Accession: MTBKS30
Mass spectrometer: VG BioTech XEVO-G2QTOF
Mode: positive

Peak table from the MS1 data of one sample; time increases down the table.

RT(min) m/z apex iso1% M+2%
9.01 158.959 2.7e2 - -
9.01 284.911 1.5e2 - -
9.02 499.325 3.7e2 - -
9.02 131.533 2.3e2 - -
9.02 163.039 2.1e2 - -
9.02 223.988 2.0e2 - -
9.02 186.957 1.8e2 - -
9.02 130.008 1.6e2 - -
9.02 147.933 1.6e2 - -
9.03 130.052 2.6e2 - -
9.03 297.240 2.1e2 - -
9.03 281.250 2.0e2 - -
9.03 138.054 1.8e2 - -
9.03 99.512 1.8e2 - -
9.03 176.092 1.7e2 - -
9.03 470.286 3.7e2 - -
9.03 297.245 2.6e2 - -
9.03 186.980 3.9e2 - -
9.03 169.086 3.3e2 - -
9.03 453.269 1.7e2 - -
9.04 158.962 2.3e2 - -
9.04 140.998 1.6e2 - -
9.04 486.281 1.3e2 - -
9.04 498.322 7.2e2 - -
9.04 91.500 2.4e2 - -
9.04 171.152 1.4e2 - -
9.05 470.296 4.1e2 - -
9.05 130.048 3.1e2 - -
9.05 110.020 1.7e2 - -
9.05 436.257 1.6e2 - -
9.05 491.223 2.3e2 - -
9.06 149.932 2.1e2 - -
9.09 279.231 2.9e2 - -
9.09 251.196 1.3e2 - -
9.10 156.991 2.3e2 - -
9.10 223.984 1.7e2 - -
9.10 284.331 3.8e2 - -
9.10 281.243 2.8e2 - -
9.10 91.507 2.1e2 - -
9.10 121.067 1.4e2 - -
9.11 223.988 2.0e2 - -
9.12 289.135 2.0e2 - -
9.12 353.208 1.3e2 - -
9.12 523.366 1.3e2 - -
9.13 558.295 2.9e2 - -
9.13 184.074 2.7e2 - -
9.13 289.630 2.3e2 - -
9.14 452.240 6.6e2 - -
9.14 412.211 3.7e2 32 -
9.14 186.982 2.9e2 - -
9.14 502.327 1.7e2 - -
9.14 184.071 1.4e2 - -
9.15 412.204 2.9e2 - -
9.16 90.508 2.8e2 - -
9.17 279.229 4.6e2 - -
9.17 139.985 2.1e2 - -
9.17 148.060 2.0e2 - -
9.18 287.120 3.9e2 27 -
9.18 533.337 3.3e2 - -
9.18 188.956 2.0e2 - -
9.18 199.167 1.5e2 - -
9.18 518.323 1.3e2 - -
9.20 560.377 6.0e2 28 -
9.20 229.144 2.4e2 - -
9.20 545.785 2.2e2 - -
9.20 158.000 1.6e2 - -
9.23 109.102 2.7e2 - -
9.23 286.627 1.8e2 - -
9.25 281.246 1.7e2 - -
9.25 331.288 1.7e2 - -
9.25 255.232 1.4e2 - -
9.26 147.932 1.7e2 - -
9.26 91.506 1.6e2 - -
9.26 131.531 1.4e2 - -
9.27 113.013 2.3e2 - -
9.27 112.518 2.7e2 - -
9.28 312.261 4.3e2 - -
9.28 169.088 2.8e2 - -
9.28 466.260 1.3e2 - -
9.29 139.988 4.3e2 - -
9.29 163.040 2.6e2 - -
9.29 135.079 2.2e2 - -
9.29 186.980 2.6e2 - -
9.30 290.612 3.4e2 - -
9.30 91.501 2.2e2 - -
9.30 293.215 1.4e2 - -
9.30 291.614 1.3e2 - -
9.31 479.282 2.7e2 - -
9.31 203.180 1.9e2 - -
9.31 479.306 1.9e2 - -
9.31 281.243 1.5e2 - -
9.31 355.104 1.5e2 - -
9.32 465.261 6.4e2 - -
9.32 130.047 1.7e2 - -
9.32 452.239 1.5e2 - -
9.32 101.070 1.3e2 - -
9.35 113.017 4.2e2 - -
9.35 447.248 3.9e2 - -
9.35 140.995 2.8e2 - -
9.35 94.045 1.9e2 - -
